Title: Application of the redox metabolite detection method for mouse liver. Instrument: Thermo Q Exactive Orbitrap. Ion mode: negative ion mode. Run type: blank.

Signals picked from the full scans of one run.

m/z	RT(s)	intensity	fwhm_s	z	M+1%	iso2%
297.280	485	1.4e4	6	-	-	-
500.815	485	1.4e4	8	-	-	-
291.895	485	1.3e4	29	-	-	-
465.305	485	1.2e4	5	-	-	-
247.931	485	1.1e4	3	-	-	-
310.902	486	1.4e4	14	-	-	-
265.164	486	1.9e4	9	-	-	-
192.103	486	1.9e4	44	-	-	-
155.947	486	1.8e4	35	-	-	-
130.051	486	1.7e4	20	-	-	-
139.040	486	1.6e4	9	-	-	-
201.077	486	1.6e4	20	-	-	-
126.092	486	1.6e4	20	-	-	-
149.995	486	1.5e4	9	-	-	-
137.941	486	1.3e4	6	-	-	-
113.036	486	1.2e4	9	-	-	-
466.988	486	1.2e4	11	-	-	-
152.044	486	1.1e4	6	-	-	-
187.061	488	2.2e4	20	-	-	-
376.861	488	1.8e4	9	-	-	-
299.913	488	1.7e4	6	-	-	-
450.817	488	1.4e4	17	-	-	-
166.044	488	1.4e4	39	-	-	-
328.888	488	1.2e4	11	-	-	-
206.047	489	2.4e4	12	-	-	-
414.846	489	1.7e4	8	-	-	-
206.937	489	1.6e4	6	-	-	-
102.064	489	1.5e4	9	-	-	-
197.958	491	2.4e4	21	-	-	-
94.978	491	2.3e4	11	-	-	-
145.087	491	2.0e4	21	-	-	-
168.050	491	1.5e4	8	-	-	-
83.014	491	1.5e4	24	-	-	-
253.145	491	1.4e4	15	-	-	-
162.957	491	1.3e4	6	-	-	-
311.296	491	1.3e4	8	-	-	-
241.181	491	1.1e4	9	-	-	-
162.093	492	1.8e4	35	-	-	-
123.009	492	1.8e4	29	-	-	-
148.962	492	1.6e4	14	-	-	-
